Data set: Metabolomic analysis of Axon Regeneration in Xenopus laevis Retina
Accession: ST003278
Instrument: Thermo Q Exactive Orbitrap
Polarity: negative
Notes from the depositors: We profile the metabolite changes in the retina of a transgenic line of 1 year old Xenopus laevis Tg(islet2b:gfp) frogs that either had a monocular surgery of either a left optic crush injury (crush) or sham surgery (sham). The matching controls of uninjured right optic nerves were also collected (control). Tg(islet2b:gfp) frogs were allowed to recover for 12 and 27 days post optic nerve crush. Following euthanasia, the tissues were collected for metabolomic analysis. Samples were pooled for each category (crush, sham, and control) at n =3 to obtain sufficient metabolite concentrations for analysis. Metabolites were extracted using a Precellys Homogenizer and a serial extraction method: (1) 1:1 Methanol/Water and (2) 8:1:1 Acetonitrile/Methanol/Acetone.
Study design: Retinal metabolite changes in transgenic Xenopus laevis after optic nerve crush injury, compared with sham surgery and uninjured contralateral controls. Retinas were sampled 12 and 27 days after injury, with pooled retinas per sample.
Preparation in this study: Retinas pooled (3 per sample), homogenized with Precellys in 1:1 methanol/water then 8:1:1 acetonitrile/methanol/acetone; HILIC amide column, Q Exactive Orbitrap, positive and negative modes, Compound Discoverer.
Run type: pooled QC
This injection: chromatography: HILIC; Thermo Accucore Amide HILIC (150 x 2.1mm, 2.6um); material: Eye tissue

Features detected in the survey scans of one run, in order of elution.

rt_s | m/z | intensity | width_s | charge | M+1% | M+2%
9 | 91.004 | 3.7e4 | 11 | - | - | -
9 | 384.935 | 8.6e3 | 13 | - | - | -
10 | 187.860 | 7.1e4 | 10 | - | - | -
10 | 180.899 | 6.8e4 | 10 | - | - | -
10 | 180.972 | 5.4e4 | 13 | - | - | -
10 | 189.931 | 5.1e4 | 10 | - | - | -
10 | 134.867 | 4.3e4 | 10 | - | - | -
10 | 189.857 | 4.2e4 | 10 | - | - | -
10 | 170.870 | 4.2e4 | 10 | - | - | -
10 | 146.907 | 3.7e4 | 10 | - | - | -
10 | 132.869 | 3.6e4 | 10 | - | - | -
10 | 98.906 | 3.5e4 | 12 | - | - | -
10 | 128.958 | 3.4e4 | 13 | - | - | -
10 | 144.893 | 3.1e4 | 12 | - | - | -
10 | 129.975 | 2.9e4 | 13 | - | - | -
10 | 186.001 | 2.8e4 | 8 | - | - | -
10 | 172.867 | 2.6e4 | 13 | - | - | -
10 | 152.924 | 2.6e4 | 19 | - | - | -
10 | 248.960 | 2.4e4 | 13 | - | - | -
10 | 146.891 | 1.9e4 | 12 | - | - | -
10 | 182.896 | 1.9e4 | 8 | - | - | -
10 | 139.896 | 1.8e4 | 18 | - | - | -
10 | 118.013 | 1.8e4 | 10 | - | - | -
10 | 108.934 | 1.8e4 | 10 | - | - | -
10 | 146.965 | 1.7e4 | 13 | - | - | -
10 | 148.905 | 1.5e4 | 8 | - | - | -
10 | 258.916 | 1.5e4 | 8 | - | - | -
10 | 179.902 | 1.5e4 | 10 | - | - | -
10 | 214.832 | 1.4e4 | 8 | - | - | -
10 | 100.903 | 1.3e4 | 12 | - | - | -
10 | 134.868 | 1.2e4 | 10 | - | - | -
10 | 154.923 | 1.2e4 | 17 | - | - | -
10 | 221.794 | 1.1e4 | 6 | - | - | -
10 | 180.813 | 1.1e4 | 10 | - | - | -
10 | 265.750 | 1.0e4 | 8 | - | - | -
10 | 226.801 | 1.0e4 | 8 | - | - | -
10 | 110.933 | 9.6e3 | 10 | - | - | -
10 | 267.813 | 8.7e3 | 10 | - | - | -
10 | 181.860 | 8.5e3 | 17 | - | - | -
10 | 102.901 | 8.1e3 | 10 | - | - | -
10 | 326.830 | 7.8e3 | 8 | - | - | -
10 | 194.855 | 7.1e3 | 25 | - | - | -
10 | 135.004 | 7.0e3 | 6 | - | - | -
10 | 264.934 | 6.9e3 | 20 | - | - | -
10 | 269.811 | 6.8e3 | 12 | - | - | -
10 | 134.880 | 6.5e3 | 10 | - | - | -
10 | 132.883 | 6.3e3 | 10 | - | - | -
10 | 237.795 | 6.0e3 | 10 | - | - | -
10 | 185.865 | 5.6e3 | 8 | - | - | -
10 | 163.907 | 5.1e3 | 8 | - | - | -
10 | 97.897 | 3.9e3 | 8 | - | - | -
10 | 191.889 | 3.6e3 | 12 | - | - | -
13 | 305.963 | 1.1e5 | 10 | 1 | 14 | 83
13 | 310.733 | 1.1e5 | 8 | - | - | -
13 | 125.899 | 1.0e5 | 8 | - | - | -
13 | 235.926 | 6.0e4 | 8 | - | - | -
13 | 125.898 | 6.0e4 | 10 | - | - | -
13 | 232.764 | 5.7e4 | 13 | - | - | -
13 | 230.766 | 5.4e4 | 8 | - | - | -
13 | 178.815 | 5.4e4 | 10 | - | - | -
13 | 144.894 | 5.0e4 | 12 | - | - | -
13 | 248.802 | 4.5e4 | 8 | - | - | -
13 | 146.938 | 4.2e4 | 8 | - | - | -
13 | 176.817 | 4.1e4 | 10 | - | - | -
13 | 234.761 | 3.9e4 | 8 | - | - | -
13 | 158.870 | 3.5e4 | 15 | - | - | -
13 | 229.791 | 3.5e4 | 8 | - | - | -
13 | 127.896 | 3.2e4 | 8 | - | - | -
13 | 309.958 | 3.1e4 | 10 | - | - | -
13 | 177.865 | 3.1e4 | 17 | - | - | -
13 | 231.829 | 2.3e4 | 8 | - | - | -
13 | 233.827 | 2.3e4 | 8 | - | - | -
13 | 100.904 | 1.8e4 | 10 | - | - | -
13 | 267.748 | 1.8e4 | 8 | - | - | -
13 | 212.834 | 1.8e4 | 8 | - | - | -
13 | 255.770 | 1.8e4 | 8 | - | - | -
13 | 253.772 | 1.7e4 | 8 | - | - | -
13 | 160.867 | 1.7e4 | 10 | - | - | -
13 | 236.759 | 1.6e4 | 8 | - | - | -
13 | 187.839 | 1.3e4 | 8 | - | - | -
13 | 225.897 | 1.3e4 | 8 | - | - | -
13 | 269.746 | 1.3e4 | 8 | - | - | -
13 | 210.884 | 1.2e4 | 12 | - | - | -
13 | 180.812 | 1.2e4 | 8 | - | - | -
13 | 188.932 | 1.2e4 | 8 | - | - | -
13 | 200.913 | 1.1e4 | 8 | - | - | -
13 | 160.868 | 1.1e4 | 10 | - | - | -
13 | 145.941 | 1.0e4 | 8 | - | - | -
13 | 180.923 | 1.0e4 | 12 | - | - | -
13 | 316.948 | 9.9e3 | 13 | - | - | -
13 | 318.724 | 9.5e3 | 8 | - | - | -
13 | 269.987 | 9.4e3 | 8 | - | - | -
13 | 159.866 | 9.2e3 | 12 | - | - | -
13 | 189.837 | 9.0e3 | 8 | - | - | -
13 | 257.768 | 8.7e3 | 8 | - | - | -
13 | 207.918 | 8.6e3 | 8 | - | - | -
13 | 162.865 | 8.5e3 | 10 | - | - | -
13 | 235.824 | 8.3e3 | 8 | - | - | -
13 | 335.738 | 8.3e3 | 8 | - | - | -
13 | 250.800 | 8.1e3 | 8 | - | - | -
13 | 197.889 | 7.8e3 | 10 | - | - | -
13 | 222.797 | 7.4e3 | 8 | - | - | -
13 | 179.863 | 7.3e3 | 15 | - | - | -
13 | 161.864 | 7.1e3 | 15 | - | - | -
13 | 215.868 | 7.0e3 | 8 | - | - | -
13 | 126.880 | 6.8e3 | 8 | - | - | -
13 | 182.810 | 6.5e3 | 8 | - | - | -
13 | 194.924 | 5.9e3 | 8 | - | - | -
13 | 224.795 | 5.7e3 | 8 | - | - | -
13 | 212.881 | 5.7e3 | 10 | - | - | -
13 | 333.739 | 5.6e3 | 8 | - | - | -
13 | 141.893 | 5.1e3 | 10 | - | - | -
13 | 141.894 | 4.9e3 | 12 | - | - | -
13 | 268.796 | 4.6e3 | 8 | - | - | -
13 | 311.956 | 4.4e3 | 10 | - | - | -
13 | 228.829 | 4.3e3 | 8 | - | - | -
13 | 217.865 | 4.0e3 | 8 | - | - | -
13 | 224.913 | 3.9e3 | 7 | - | - | -
13 | 266.798 | 3.8e3 | 10 | - | - | -
13 | 348.010 | 3.7e3 | 10 | - | - | -
13 | 182.920 | 3.3e3 | 10 | - | - | -
15 | 137.008 | 4.1e4 | 7 | - | - | -
15 | 336.859 | 1.5e4 | 8 | - | - | -
15 | 179.862 | 1.4e4 | 17 | - | - | -
15 | 159.886 | 1.4e4 | 14 | - | - | -
15 | 132.907 | 7.3e3 | 10 | - | - | -
15 | 134.906 | 6.6e3 | 10 | - | - | -
15 | 134.822 | 6.3e3 | 10 | - | - | -
15 | 174.864 | 5.9e3 | 10 | - | - | -
15 | 132.825 | 5.2e3 | 10 | - | - | -
15 | 196.852 | 4.3e3 | 8 | - | - | -
19 | 187.894 | 1.5e4 | 19 | - | - | -
21 | 167.900 | 1.3e4 | 12 | - | - | -
21 | 210.900 | 9.8e3 | 11 | - | - | -
21 | 223.878 | 4.6e3 | 18 | - | - | -
21 | 190.996 | 4.5e3 | 36 | - | - | -
21 | 230.986 | 4.1e3 | 22 | - | - | -
21 | 228.974 | 3.6e3 | 12 | - | - | -
21 | 212.898 | 3.5e3 | 18 | - | - | -
21 | 296.981 | 3.2e3 | 32 | - | - | -
21 | 238.995 | 2.0e3 | 18 | - | - | -
21 | 112.972 | 1.9e3 | 16 | - | - | -
21 | 280.983 | 1.9e3 | 14 | - | - | -
21 | 113.989 | 1.8e3 | 14 | - | - | -
24 | 68.994 | 5.4e4 | 20 | - | - | -
24 | 112.982 | 1.5e4 | 20 | - | - | -
24 | 439.684 | 1.3e4 | 20 | - | - | -
24 | 441.681 | 1.1e4 | 20 | - | - | -
24 | 172.109 | 6.9e3 | 34 | - | - | -
24 | 155.877 | 4.9e3 | 16 | - | - | -
24 | 105.018 | 2.7e3 | 14 | - | - | -
24 | 164.101 | 2.7e3 | 22 | - | - | -
24 | 215.093 | 2.3e3 | 9 | - | - | -
24 | 130.929 | 2.2e3 | 18 | - | - | -
26 | 255.822 | 6.9e4 | 20 | - | - | -
26 | 257.819 | 6.8e4 | 20 | - | - | -
26 | 156.056 | 4.6e4 | 9 | - | - | -
26 | 172.090 | 3.9e4 | 27 | - | - | -
26 | 197.813 | 1.0e4 | 7 | - | - | -
26 | 197.802 | 7.2e3 | 20 | - | - | -
26 | 443.678 | 5.4e3 | 18 | - | - | -
26 | 437.687 | 4.8e3 | 11 | - | - | -
26 | 423.207 | 4.3e3 | 22 | - | - | -
26 | 242.989 | 3.8e3 | 32 | - | - | -
26 | 129.055 | 3.7e3 | 22 | - | - | -
26 | 445.675 | 2.9e3 | 14 | - | - | -
26 | 159.065 | 2.5e3 | 22 | - | - | -
26 | 601.029 | 2.4e3 | 16 | - | - | -
29 | 145.050 | 5.3e3 | 25 | - | - | -
29 | 261.144 | 5.3e3 | 26 | - | - | -
29 | 87.007 | 3.3e3 | 13 | - | - | -
29 | 90.990 | 2.9e3 | 13 | - | - | -
31 | 93.007 | 5.6e4 | 28 | - | - | -
31 | 84.008 | 5.1e3 | 23 | - | - | -
31 | 218.099 | 5.0e3 | 30 | - | - | -
31 | 112.989 | 2.6e3 | 18 | - | - | -
31 | 195.991 | 2.3e3 | 22 | - | - | -
33 | 112.982 | 2.9e4 | 49 | - | - | -
33 | 126.935 | 2.0e4 | 25 | - | - | -
33 | 172.147 | 9.9e3 | 23 | - | - | -
33 | 240.993 | 3.6e3 | 25 | - | - | -
33 | 233.006 | 3.4e3 | 20 | - | - | -
33 | 145.994 | 3.1e3 | 18 | - | - | -
33 | 174.937 | 2.1e3 | 18 | - | - | -
35 | 226.978 | 4.5e3 | 22 | - | - | -
37 | 231.071 | 9.7e4 | 18 | 1 | 12 | -
37 | 345.183 | 8.8e4 | 23 | 1 | 21 | -
37 | 164.004 | 7.0e4 | 28 | - | - | -
37 | 156.056 | 5.6e4 | 12 | - | - | -
37 | 381.160 | 5.5e4 | 23 | 1 | 20 | 31
37 | 196.811 | 3.9e4 | 28 | - | - | -
37 | 250.111 | 3.7e4 | 20 | 1 | 11 | 25
37 | 158.978 | 3.0e4 | 20 | - | - | -
37 | 259.816 | 2.5e4 | 20 | - | - | -
37 | 236.096 | 2.4e4 | 23 | - | - | -
37 | 328.128 | 2.4e4 | 26 | - | - | -
37 | 222.080 | 2.3e4 | 23 | - | - | -
37 | 264.135 | 2.2e4 | 23 | 1 | 13 | -
37 | 116.927 | 1.9e4 | 9 | - | - | -
37 | 314.112 | 1.8e4 | 23 | - | - | -
